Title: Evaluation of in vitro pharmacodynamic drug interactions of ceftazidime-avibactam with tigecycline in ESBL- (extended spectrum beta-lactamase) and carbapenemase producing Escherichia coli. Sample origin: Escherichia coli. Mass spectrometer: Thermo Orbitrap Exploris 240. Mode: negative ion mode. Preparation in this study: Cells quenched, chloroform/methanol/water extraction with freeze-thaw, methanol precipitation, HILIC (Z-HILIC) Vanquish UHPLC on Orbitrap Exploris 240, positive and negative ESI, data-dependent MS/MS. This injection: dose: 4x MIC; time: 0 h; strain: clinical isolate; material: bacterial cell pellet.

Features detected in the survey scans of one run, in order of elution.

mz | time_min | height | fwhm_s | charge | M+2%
134.865 | 6.30 | 3.3e5 | 18 | - | -
172.832 | 6.31 | 3.6e5 | 16 | - | -
437.215 | 6.31 | 1.7e5 | 4 | 1 | -
88.040 | 6.31 | 1.4e5 | 9 | - | -
303.081 | 6.31 | 7.6e4 | 6 | - | -
254.080 | 6.32 | 2.5e5 | 6 | 1 | 40
353.968 | 6.33 | 2.0e5 | 6 | 1 | 56
351.971 | 6.33 | 1.4e5 | 6 | 1 | -
137.105 | 6.39 | 9.5e5 | 6 | - | -
61.018 | 6.40 | 2.1e6 | 3 | - | -
73.030 | 6.40 | 5.1e5 | 8 | - | -
199.851 | 6.40 | 2.1e5 | 26 | - | -
136.863 | 6.42 | 1.2e5 | 18 | - | -
197.852 | 6.43 | 1.3e6 | 11 | 1 | 26
195.855 | 6.43 | 1.1e6 | 12 | - | -
89.024 | 6.43 | 7.5e5 | 3 | - | -
201.848 | 6.43 | 2.1e5 | 25 | - | -
179.038 | 6.43 | 9.3e4 | 16 | - | -
61.018 | 6.44 | 2.0e6 | 3 | - | -
174.829 | 6.45 | 9.6e5 | 31 | - | -
60.019 | 6.45 | 1.1e5 | 4 | - | -
175.828 | 6.45 | 8.8e4 | 26 | - | -
61.018 | 6.46 | 2.1e6 | 4 | - | -
174.827 | 6.46 | 3.7e5 | 33 | - | -
171.834 | 6.46 | 2.7e5 | 7 | - | -
170.836 | 6.46 | 8.5e4 | 6 | - | -
73.030 | 6.47 | 5.0e5 | 4 | - | -
156.991 | 6.48 | 6.1e5 | 36 | - | -
137.105 | 6.49 | 7.9e5 | 5 | - | -
176.826 | 6.49 | 3.7e5 | 29 | - | -
173.831 | 6.50 | 2.6e5 | 21 | - | -
61.018 | 6.52 | 2.1e6 | 4 | - | -
132.868 | 6.53 | 4.6e5 | 3 | - | -
187.109 | 6.54 | 1.2e5 | 6 | 1 | -
73.030 | 6.55 | 5.4e5 | 3 | - | -
83.025 | 6.56 | 2.3e5 | 7 | - | -
217.120 | 6.57 | 1.2e5 | 8 | 1 | -
160.062 | 6.57 | 9.3e4 | 4 | - | -
179.038 | 6.62 | 7.9e4 | 6 | - | -
171.834 | 6.64 | 2.0e5 | 6 | 1 | -
121.089 | 6.65 | 4.4e5 | 4 | - | -
61.018 | 6.68 | 2.0e6 | 4 | - | -
116.072 | 6.68 | 3.2e5 | 6 | - | -
179.038 | 6.68 | 8.6e4 | 6 | - | -
121.089 | 6.71 | 1.3e6 | 4 | - | -
137.105 | 6.73 | 6.0e5 | 3 | - | -
116.072 | 6.75 | 1.7e6 | 5 | - | -
73.030 | 6.75 | 6.4e5 | 13 | - | -
288.193 | 6.76 | 5.4e5 | 6 | 1 | -
264.149 | 6.76 | 4.0e5 | 7 | 1 | 33
291.168 | 6.76 | 2.7e5 | 6 | 1 | -
228.172 | 6.76 | 7.6e4 | 6 | - | -
137.105 | 6.77 | 5.8e5 | 3 | - | -
89.025 | 6.77 | 5.1e5 | 15 | - | -
106.041 | 6.77 | 1.7e5 | 2 | - | -
136.863 | 6.78 | 1.3e5 | 6 | - | -
304.097 | 6.78 | 8.2e4 | 9 | 1 | -
132.868 | 6.79 | 4.6e5 | 15 | - | -
171.834 | 6.79 | 1.3e5 | 5 | - | -
155.002 | 6.80 | 2.7e5 | 12 | - | -
176.826 | 6.80 | 1.6e5 | 6 | - | -
173.831 | 6.80 | 1.3e5 | 7 | - | -
61.018 | 6.81 | 2.1e6 | 4 | - | -
165.020 | 6.81 | 1.0e6 | 3 | - | -
120.085 | 6.82 | 2.8e5 | 4 | - | -
73.030 | 6.83 | 6.9e5 | 5 | - | -
213.125 | 6.83 | 5.8e5 | 7 | 1 | -
134.895 | 6.85 | 6.4e5 | 4 | - | -
179.038 | 6.85 | 9.5e4 | 8 | - | -
61.018 | 6.86 | 2.1e6 | 5 | - | -
121.030 | 6.86 | 4.9e5 | 2 | 1 | -
120.085 | 6.86 | 4.4e5 | 2 | - | -
203.092 | 6.87 | 2.9e5 | 14 | - | -
219.066 | 6.87 | 1.4e5 | 13 | - | -
61.018 | 6.89 | 2.0e6 | 3 | - | -
134.895 | 6.89 | 7.1e5 | 3 | - | -
119.017 | 6.89 | 1.4e5 | 77 | - | -
86.000 | 6.90 | 7.9e4 | 89 | - | -
61.018 | 6.91 | 2.0e6 | 4 | - | -
73.030 | 6.91 | 7.2e5 | 4 | - | -
176.826 | 6.91 | 1.2e5 | 4 | - | -
134.895 | 6.92 | 8.7e5 | 6 | - | -
356.172 | 6.92 | 1.7e5 | 16 | - | -
135.895 | 6.92 | 9.1e4 | 16 | - | -
122.086 | 6.92 | 7.8e4 | 12 | - | -
198.075 | 6.93 | 1.4e5 | 14 | - | -
179.047 | 6.93 | 7.6e4 | 13 | - | -
120.085 | 6.94 | 4.9e5 | 7 | - | -
119.947 | 6.94 | 1.9e5 | 31 | - | -
143.035 | 6.94 | 1.3e5 | 3 | - | -
73.030 | 6.95 | 7.6e5 | 3 | - | -
194.906 | 6.95 | 1.8e5 | 13 | - | -
61.018 | 6.96 | 2.0e6 | 4 | - | -
136.892 | 6.96 | 2.4e5 | 16 | - | -
116.929 | 6.96 | 9.6e4 | 23 | - | -
60.018 | 6.97 | 9.2e4 | 4 | - | -
65.015 | 6.99 | 1.9e5 | 43 | - | -
127.001 | 6.99 | 1.6e5 | 57 | - | -
209.949 | 7.01 | 7.5e5 | 3 | 1 | 12
163.841 | 7.01 | 3.0e5 | 6 | - | -
165.838 | 7.01 | 2.6e5 | 6 | - | -
167.837 | 7.01 | 2.0e5 | 4 | - | -
169.834 | 7.01 | 1.7e5 | 3 | - | -
192.856 | 7.01 | 9.9e4 | 9 | - | -
167.835 | 7.01 | 9.0e4 | 6 | - | -
73.030 | 7.02 | 7.2e5 | 8 | - | -
171.066 | 7.02 | 3.4e5 | 4 | 1 | -
103.040 | 7.02 | 1.9e5 | 4 | - | -
137.105 | 7.03 | 5.3e5 | 2 | - | -
208.935 | 7.03 | 3.8e5 | 5 | - | -
286.912 | 7.03 | 2.0e5 | 4 | - | -
232.925 | 7.03 | 1.5e5 | 4 | - | -
210.932 | 7.03 | 1.4e5 | 6 | - | -
187.109 | 7.03 | 1.3e5 | 11 | 1 | -
235.954 | 7.03 | 1.3e5 | 4 | - | -
313.931 | 7.03 | 1.2e5 | 2 | - | -
136.863 | 7.03 | 1.2e5 | 15 | - | -
172.958 | 7.03 | 1.1e5 | 21 | - | -
288.909 | 7.03 | 8.6e4 | 4 | - | -
190.859 | 7.04 | 1.5e5 | 11 | - | -
155.002 | 7.05 | 2.9e5 | 8 | - | -
291.099 | 7.05 | 8.0e4 | 5 | - | -
171.834 | 7.06 | 1.7e5 | 3 | - | -
179.038 | 7.07 | 1.0e5 | 13 | - | -
158.939 | 7.07 | 1.0e5 | 42 | - | -
187.010 | 7.08 | 9.9e4 | 19 | 1 | 16
119.073 | 7.09 | 1.1e6 | 3 | - | -
201.848 | 7.09 | 9.1e4 | 4 | - | -
114.056 | 7.11 | 1.3e6 | 2 | - | -
172.832 | 7.14 | 3.0e5 | 32 | - | -
61.018 | 7.15 | 2.1e6 | 13 | - | -
116.072 | 7.16 | 8.0e5 | 9 | - | -
132.868 | 7.16 | 5.0e5 | 11 | - | -
137.105 | 7.17 | 5.2e5 | 10 | - | -
267.146 | 7.17 | 1.5e5 | 6 | 1 | -
201.076 | 7.18 | 1.6e5 | 12 | - | -
142.020 | 7.18 | 1.2e5 | 21 | - | -
158.989 | 7.18 | 8.6e4 | 17 | - | -
256.068 | 7.19 | 1.1e5 | 11 | - | -
252.940 | 7.20 | 3.3e5 | 10 | - | -
261.085 | 7.20 | 1.3e5 | 11 | - | -
201.848 | 7.20 | 1.0e5 | 12 | - | -
217.050 | 7.20 | 8.3e4 | 10 | - | -
61.018 | 7.21 | 1.9e6 | 4 | - | -
137.105 | 7.21 | 5.8e5 | 4 | - | -
249.920 | 7.21 | 2.9e5 | 10 | - | -
251.918 | 7.21 | 1.1e5 | 9 | - | -
115.060 | 7.22 | 1.8e5 | 11 | 1 | -
132.868 | 7.23 | 5.3e5 | 6 | - | -
254.937 | 7.23 | 3.8e5 | 10 | - | -
247.923 | 7.23 | 2.6e5 | 10 | - | -
196.059 | 7.23 | 1.5e5 | 11 | - | -
277.120 | 7.23 | 1.4e5 | 5 | 1 | -
118.070 | 7.24 | 1.6e5 | 12 | - | -
256.934 | 7.24 | 1.5e5 | 9 | 1 | -
242.967 | 7.24 | 1.1e5 | 17 | - | -
89.024 | 7.25 | 4.7e5 | 21 | - | -
171.834 | 7.25 | 3.7e5 | 12 | - | -
236.971 | 7.25 | 8.8e4 | 18 | - | -
199.073 | 7.25 | 8.7e4 | 6 | - | -
179.038 | 7.26 | 8.6e4 | 8 | - | -
197.852 | 7.27 | 6.3e5 | 16 | 1 | 28
195.855 | 7.27 | 5.6e5 | 16 | - | -
235.974 | 7.27 | 4.2e5 | 18 | - | -
202.026 | 7.27 | 3.4e5 | 20 | - | -
217.003 | 7.29 | 1.9e6 | 19 | 1 | -
156.991 | 7.29 | 9.4e5 | 19 | - | -
134.895 | 7.29 | 7.0e5 | 2 | - | -
229.083 | 7.29 | 2.7e5 | 6 | - | -
247.944 | 7.29 | 2.6e5 | 7 | - | -
234.976 | 7.29 | 2.1e5 | 17 | 1 | -
240.970 | 7.29 | 1.9e5 | 16 | - | -
249.941 | 7.29 | 1.7e5 | 9 | - | -
244.924 | 7.29 | 1.1e5 | 12 | - | -
244.965 | 7.29 | 7.6e4 | 14 | - | -
242.927 | 7.30 | 1.9e5 | 6 | - | -
261.892 | 7.30 | 1.5e5 | 6 | - | -
365.896 | 7.30 | 1.4e5 | 3 | - | -
367.893 | 7.30 | 1.3e5 | 2 | - | -
189.858 | 7.30 | 1.1e5 | 6 | - | -
283.029 | 7.30 | 1.1e5 | 17 | - | -
514.673 | 7.30 | 1.0e5 | 12 | - | -
263.889 | 7.30 | 1.0e5 | 6 | - | -
297.869 | 7.30 | 8.9e4 | 6 | - | -
299.866 | 7.30 | 8.8e4 | 6 | - | -
61.018 | 7.31 | 2.1e6 | 12 | - | -
137.105 | 7.31 | 4.8e5 | 35 | - | -
155.866 | 7.31 | 3.7e5 | 4 | - | -
83.025 | 7.31 | 3.5e5 | 43 | - | -
201.802 | 7.31 | 2.9e5 | 4 | - | -
187.861 | 7.31 | 1.7e5 | 6 | - | -
193.816 | 7.31 | 1.5e5 | 3 | - | -
163.841 | 7.32 | 1.3e6 | 2 | - | -
173.831 | 7.32 | 1.0e6 | 4 | 1 | 29
164.836 | 7.32 | 9.7e5 | 3 | - | -
132.868 | 7.32 | 8.5e5 | 5 | - | -
153.869 | 7.32 | 5.7e5 | 4 | - | -
116.072 | 7.32 | 4.4e5 | 10 | - | -
134.865 | 7.32 | 4.2e5 | 27 | - | -
136.863 | 7.32 | 2.6e5 | 9 | - | -
134.895 | 7.33 | 1.9e6 | 4 | - | -
176.826 | 7.33 | 1.5e6 | 6 | - | -
132.868 | 7.33 | 9.0e5 | 10 | - | -
157.908 | 7.33 | 6.5e5 | 2 | - | -
136.892 | 7.33 | 4.8e5 | 31 | - | -
134.866 | 7.33 | 3.7e5 | 7 | - | -
190.859 | 7.33 | 3.5e5 | 4 | - | -
329.153 | 7.33 | 3.4e5 | 5 | - | -
192.856 | 7.33 | 2.6e5 | 4 | - | -
241.031 | 7.33 | 2.2e5 | 4 | - | -
135.895 | 7.33 | 1.8e5 | 19 | - | -
178.823 | 7.33 | 1.5e5 | 6 | - | -
128.892 | 7.33 | 1.4e5 | 3 | - | -
191.858 | 7.33 | 1.1e5 | 3 | - | -
331.150 | 7.33 | 1.1e5 | 4 | - | -
243.028 | 7.33 | 9.1e4 | 3 | - | -
164.839 | 7.34 | 2.1e6 | 2 | - | -
189.862 | 7.34 | 3.3e5 | 3 | - | -
167.835 | 7.35 | 2.0e6 | 26 | 1 | 9
255.822 | 7.35 | 1.2e6 | 4 | - | -
166.835 | 7.35 | 1.1e6 | 11 | 1 | 36
174.827 | 7.35 | 1.1e6 | 8 | - | -
257.819 | 7.35 | 1.1e6 | 4 | - | -
132.886 | 7.35 | 6.7e5 | 2 | - | -
166.837 | 7.35 | 6.3e5 | 11 | - | -
164.836 | 7.35 | 5.9e5 | 4 | - | -
186.925 | 7.35 | 4.9e5 | 4 | - | -
259.816 | 7.35 | 3.2e5 | 4 | - | -
194.906 | 7.35 | 3.1e5 | 5 | - | -
159.845 | 7.35 | 3.1e5 | 28 | - | -
206.975 | 7.35 | 1.5e5 | 4 | - | -
212.996 | 7.35 | 1.5e5 | 5 | - | -
219.845 | 7.35 | 1.3e5 | 5 | - | -
207.979 | 7.35 | 1.0e5 | 4 | - | -
61.989 | 7.35 | 9.7e4 | 3 | - | -
221.843 | 7.35 | 9.6e4 | 3 | - | -
213.880 | 7.35 | 8.4e4 | 4 | - | -
159.906 | 7.36 | 1.5e6 | 6 | 1 | 9
179.956 | 7.36 | 2.3e5 | 7 | 1 | 36
203.104 | 7.37 | 1.1e5 | 4 | - | -
134.895 | 7.39 | 9.9e5 | 9 | - | -
154.934 | 7.40 | 2.5e5 | 41 | - | -
61.018 | 7.42 | 1.7e6 | 2 | - | -
148.864 | 7.42 | 8.2e4 | 12 | - | -
132.887 | 7.43 | 1.3e6 | 9 | 1 | 14
119.073 | 7.43 | 9.3e5 | 10 | - | -
212.929 | 7.44 | 8.0e4 | 11 | - | -
206.049 | 7.45 | 1.7e5 | 5 | - | -
92.928 | 7.46 | 1.2e6 | 9 | - | -
276.932 | 7.46 | 5.5e5 | 15 | - | -
330.919 | 7.47 | 1.3e6 | 14 | - | -
180.067 | 7.47 | 7.1e5 | 3 | - | -
286.912 | 7.47 | 4.7e5 | 25 | - | -
314.906 | 7.47 | 4.1e5 | 16 | - | -
336.899 | 7.47 | 2.2e5 | 17 | - | -
144.870 | 7.47 | 1.8e5 | 18 | - | -
380.906 | 7.47 | 1.6e5 | 14 | 1 | -
275.935 | 7.47 | 1.6e5 | 14 | - | -
259.921 | 7.47 | 1.2e5 | 14 | - | -
233.924 | 7.47 | 8.4e4 | 16 | - | -
315.905 | 7.47 | 7.7e4 | 14 | - | -
60.017 | 7.48 | 2.0e6 | 9 | 1 | -
92.928 | 7.48 | 1.5e6 | 11 | - | -
210.932 | 7.48 | 1.0e6 | 19 | - | -
312.909 | 7.48 | 9.6e5 | 16 | - | -
94.925 | 7.48 | 9.6e5 | 7 | - | -
258.921 | 7.48 | 7.5e5 | 14 | - | -
332.916 | 7.48 | 5.2e5 | 15 | 1 | 10
232.925 | 7.48 | 4.5e5 | 17 | - | -
161.842 | 7.48 | 4.1e5 | 28 | - | -
197.958 | 7.48 | 4.1e5 | 14 | - | -
173.831 | 7.48 | 3.1e5 | 5 | - | -
311.912 | 7.48 | 2.3e5 | 17 | - | -
288.909 | 7.48 | 2.2e5 | 19 | - | -
199.954 | 7.48 | 1.7e5 | 13 | - | -
265.038 | 7.48 | 1.4e5 | 9 | - | -
241.001 | 7.48 | 1.3e5 | 13 | - | -
328.169 | 7.48 | 1.3e5 | 9 | - | -
253.942 | 7.48 | 1.0e5 | 13 | - | -
434.893 | 7.48 | 9.8e4 | 12 | - | -
404.942 | 7.48 | 9.8e4 | 11 | - | -
299.972 | 7.48 | 9.6e4 | 11 | - | -
302.928 | 7.48 | 9.2e4 | 12 | 1 | -
293.176 | 7.49 | 1.2e6 | 15 | 1 | -
276.978 | 7.49 | 9.0e5 | 14 | - | -
172.958 | 7.49 | 7.8e5 | 14 | - | -
250.982 | 7.49 | 7.5e5 | 13 | 1 | 38
164.836 | 7.49 | 5.4e5 | 10 | - | -
300.968 | 7.49 | 3.1e5 | 18 | - | -
329.923 | 7.49 | 2.9e5 | 16 | - | -
209.934 | 7.49 | 2.5e5 | 18 | 1 | 34
254.939 | 7.49 | 2.4e5 | 14 | - | -
96.922 | 7.49 | 1.8e5 | 14 | - | -
174.964 | 7.49 | 1.6e5 | 10 | - | -
222.991 | 7.49 | 1.6e5 | 14 | - | -
217.030 | 7.49 | 1.3e5 | 11 | - | -
236.106 | 7.49 | 1.3e5 | 11 | - | -
251.981 | 7.49 | 9.2e4 | 15 | - | -
148.044 | 7.49 | 8.8e4 | 28 | - | -
287.912 | 7.49 | 8.7e4 | 12 | - | -
379.910 | 7.49 | 8.6e4 | 13 | - | -
440.992 | 7.49 | 8.5e4 | 17 | - | -
360.935 | 7.49 | 7.7e4 | 12 | - | -
198.954 | 7.50 | 1.7e6 | 14 | - | -
280.010 | 7.50 | 9.2e5 | 11 | 1 | 71
252.942 | 7.50 | 6.7e5 | 14 | - | -
215.033 | 7.50 | 3.4e5 | 14 | - | -
331.919 | 7.50 | 3.4e5 | 14 | - | -
220.971 | 7.50 | 3.4e5 | 16 | - | -
275.982 | 7.50 | 2.2e5 | 13 | - | -
154.948 | 7.50 | 2.2e5 | 14 | - | -
241.031 | 7.50 | 2.2e5 | 9 | - | -
284.004 | 7.50 | 1.9e5 | 10 | - | -
251.945 | 7.50 | 1.7e5 | 14 | - | -
133.052 | 7.50 | 1.6e5 | 4 | - | -
166.984 | 7.50 | 1.6e5 | 15 | - | -
277.978 | 7.50 | 1.4e5 | 16 | - | -
200.951 | 7.50 | 1.2e5 | 14 | - | -
175.001 | 7.50 | 1.2e5 | 8 | - | -
280.938 | 7.50 | 9.6e4 | 17 | - | -
173.958 | 7.50 | 9.5e4 | 12 | - | -
221.155 | 7.50 | 8.4e4 | 14 | - | -
308.071 | 7.50 | 8.0e4 | 8 | - | -
176.961 | 7.50 | 7.6e4 | 11 | - | -
117.019 | 7.51 | 1.0e6 | 3 | - | -
94.925 | 7.51 | 9.3e5 | 4 | - | -
278.975 | 7.51 | 3.5e5 | 13 | - | -
173.004 | 7.51 | 3.2e5 | 8 | - | -
260.019 | 7.51 | 2.8e5 | 7 | - | -
313.909 | 7.51 | 2.4e5 | 17 | - | -
234.931 | 7.51 | 2.3e5 | 13 | - | -
197.057 | 7.51 | 2.3e5 | 5 | - | -
203.104 | 7.51 | 2.0e5 | 5 | - | -
308.938 | 7.51 | 1.8e5 | 6 | - | -
196.994 | 7.51 | 1.6e5 | 14 | - | -
306.077 | 7.51 | 1.0e5 | 12 | - | -
243.028 | 7.51 | 9.5e4 | 7 | - | -
216.965 | 7.51 | 8.8e4 | 14 | - | -
180.067 | 7.52 | 1.8e6 | 5 | 1 | -
314.958 | 7.52 | 1.2e6 | 7 | - | -
134.895 | 7.52 | 9.9e5 | 5 | - | -
316.955 | 7.52 | 7.5e5 | 7 | - | -
185.084 | 7.52 | 5.9e5 | 7 | - | -
431.127 | 7.52 | 1.6e5 | 7 | - | -
169.060 | 7.52 | 1.5e5 | 7 | - | -
321.951 | 7.52 | 1.4e5 | 5 | - | -
222.968 | 7.52 | 1.3e5 | 16 | - | -
262.017 | 7.52 | 1.2e5 | 7 | - | -
277.931 | 7.52 | 1.1e5 | 14 | 1 | -
323.949 | 7.52 | 1.1e5 | 5 | - | -
356.916 | 7.52 | 8.4e4 | 13 | - | -
246.043 | 7.52 | 8.1e4 | 7 | - | -
222.064 | 7.53 | 8.3e5 | 6 | 1 | 33
244.045 | 7.53 | 2.5e5 | 7 | - | -
313.960 | 7.53 | 2.4e5 | 7 | - | -
231.072 | 7.53 | 1.9e5 | 8 | - | -
257.925 | 7.53 | 1.8e5 | 15 | - | -
319.008 | 7.53 | 1.6e5 | 9 | - | -
318.952 | 7.53 | 1.6e5 | 6 | - | -
368.038 | 7.53 | 1.1e5 | 7 | - | -
319.954 | 7.53 | 1.1e5 | 5 | - | -
236.928 | 7.53 | 9.1e4 | 14 | - | -
216.043 | 7.53 | 8.6e4 | 7 | - | -
328.959 | 7.53 | 8.6e4 | 12 | - | -
433.124 | 7.53 | 8.4e4 | 7 | - | -
321.005 | 7.53 | 8.2e4 | 7 | - | -
166.054 | 7.53 | 7.7e4 | 11 | - | -
300.041 | 7.55 | 1.6e5 | 6 | - | -
70.946 | 7.55 | 1.3e5 | 12 | - | -
310.935 | 7.55 | 1.0e5 | 7 | - | -
273.990 | 7.55 | 1.0e5 | 12 | - | -
268.901 | 7.55 | 1.0e5 | 16 | - | -
317.953 | 7.55 | 9.6e4 | 7 | - | -
229.083 | 7.56 | 1.9e6 | 6 | 1 | -
133.052 | 7.56 | 1.1e6 | 5 | - | -
199.046 | 7.56 | 2.7e5 | 11 | - | -
315.956 | 7.56 | 2.0e5 | 8 | - | -
136.863 | 7.56 | 1.2e5 | 7 | - | -
154.061 | 7.56 | 1.1e5 | 8 | - | -
277.119 | 7.56 | 9.8e4 | 5 | - | -
185.057 | 7.57 | 3.1e5 | 6 | - | -
276.057 | 7.57 | 1.2e5 | 7 | - | -
96.970 | 7.57 | 8.6e4 | 16 | - | -
221.958 | 7.57 | 8.4e4 | 5 | - | -
72.943 | 7.58 | 8.2e4 | 14 | - | -
440.873 | 7.58 | 7.8e4 | 12 | - | -
292.946 | 7.58 | 7.7e4 | 12 | - | -
61.018 | 7.59 | 1.1e6 | 3 | - | -
145.051 | 7.59 | 1.2e5 | 12 | - | -
146.867 | 7.60 | 1.9e5 | 20 | - | -
170.911 | 7.60 | 1.4e5 | 40 | - | -
152.937 | 7.61 | 3.2e5 | 31 | - | -
75.009 | 7.61 | 2.8e5 | 20 | - | -
105.019 | 7.61 | 7.6e4 | 9 | - | -
60.017 | 7.62 | 1.7e6 | 2 | - | -
132.868 | 7.63 | 4.7e5 | 12 | - | -
302.018 | 7.63 | 1.2e5 | 4 | - | -
60.017 | 7.64 | 2.1e6 | 2 | - | -
141.017 | 7.64 | 6.4e5 | 4 | - | -
224.040 | 7.64 | 4.4e5 | 3 | - | -
